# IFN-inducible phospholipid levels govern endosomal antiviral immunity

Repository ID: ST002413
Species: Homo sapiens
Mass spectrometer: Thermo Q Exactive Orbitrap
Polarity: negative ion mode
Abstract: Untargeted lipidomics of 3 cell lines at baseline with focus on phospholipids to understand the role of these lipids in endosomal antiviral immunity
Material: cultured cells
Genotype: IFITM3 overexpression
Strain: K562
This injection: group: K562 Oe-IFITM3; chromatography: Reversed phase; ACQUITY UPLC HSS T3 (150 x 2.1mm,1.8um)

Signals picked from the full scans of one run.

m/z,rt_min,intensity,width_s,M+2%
189.008,7.26,4.2e3,32,-
301.161,7.26,4.1e3,4,-
297.145,7.26,4.0e3,9,-
169.050,7.26,3.7e3,10,-
381.248,7.27,6.3e3,12,-
315.895,7.27,5.6e3,28,-
268.237,7.27,5.4e3,18,-
311.224,7.27,5.2e3,12,-
772.588,7.27,4.6e3,10,-
411.167,7.27,3.9e3,9,-
384.968,7.27,3.8e3,8,-
585.367,7.28,1.5e4,6,-
373.012,7.28,5.0e3,11,-
201.859,7.28,4.2e3,17,-
283.139,7.29,5.8e3,62,-
239.872,7.29,5.6e3,9,-
272.862,7.29,4.1e3,31,-
803.603,7.29,3.7e3,4,-
571.351,7.30,1.1e4,6,-
385.173,7.30,7.9e3,21,-
215.005,7.30,4.2e3,17,-
257.213,7.30,4.2e3,31,-
394.177,7.31,4.7e3,18,-
325.175,7.31,4.2e3,13,-
153.055,7.31,3.7e3,22,-
301.219,7.32,3.2e4,4,-
192.911,7.32,6.3e3,129,-
461.155,7.32,5.6e3,14,-
311.261,7.32,5.3e3,18,-
387.028,7.32,4.8e3,12,-
370.952,7.32,4.4e3,15,-
150.889,7.32,4.4e3,29,-
157.871,7.32,4.3e3,13,-
599.383,7.33,7.4e3,6,-
553.179,7.33,6.7e3,48,-
295.139,7.33,4.7e3,6,-
192.856,7.33,4.2e3,25,-
204.941,7.33,4.2e3,5,-
157.051,7.34,5.1e3,19,-
325.276,7.34,4.0e3,19,-
187.098,7.35,2.3e4,7,-
283.172,7.35,6.3e3,6,-
480.312,7.35,5.6e3,3,-
699.499,7.35,5.3e3,7,-
296.261,7.35,4.2e3,11,-
383.145,7.35,3.9e3,18,-
417.243,7.37,6.1e3,3,-
183.077,7.37,4.2e3,9,-
179.082,7.37,4.1e3,11,-
288.949,7.37,3.9e3,18,-
300.264,7.38,7.0e3,19,-
255.248,7.38,6.5e3,18,-
241.120,7.38,4.7e3,6,-
237.951,7.38,4.4e3,3,-
433.336,7.38,4.0e3,8,-
271.086,7.38,3.7e3,9,-
195.139,7.39,4.5e3,16,-
403.197,7.39,4.4e3,10,-
158.893,7.39,3.7e3,8,-
664.423,7.40,2.4e4,5,-
604.365,7.40,6.5e3,3,-
590.349,7.40,6.2e3,3,-
255.089,7.40,4.1e3,8,-
779.605,7.41,5.0e3,13,-
1380.997,7.41,4.2e3,5,-
213.114,7.42,5.1e3,15,-
239.872,7.42,5.0e3,10,-
381.248,7.42,4.8e3,6,-
159.066,7.42,4.4e3,23,-
160.072,7.42,4.4e3,15,-
210.067,7.42,4.3e3,21,-
191.984,7.42,4.1e3,7,-
173.082,7.43,1.5e4,5,-
842.632,7.43,4.9e3,10,-
207.139,7.43,4.5e3,22,-
253.146,7.43,4.3e3,20,-
297.145,7.43,4.0e3,21,-
339.292,7.43,3.7e3,8,-
289.947,7.45,5.0e3,14,-
209.155,7.45,5.0e3,17,-
369.129,7.45,3.7e3,8,-
371.157,7.46,5.9e3,38,-
212.850,7.46,5.7e3,19,-
1465.973,7.46,5.2e3,27,-
339.328,7.46,5.0e3,20,-
268.069,7.46,4.8e3,33,-
255.161,7.46,4.8e3,16,-
358.996,7.47,5.9e3,11,-
155.082,7.47,4.2e3,33,-
524.337,7.47,4.2e3,4,-
234.982,7.47,3.7e3,11,-
299.160,7.49,4.5e3,28,-
245.896,7.49,4.4e3,13,-
443.351,7.50,9.6e3,8,-
249.078,7.50,4.0e3,4,-
850.650,7.50,3.9e3,6,-
429.288,7.51,5.3e3,7,-
321.212,7.51,3.9e3,16,-
303.962,7.51,3.8e3,6,-
457.367,7.52,1.2e4,6,-
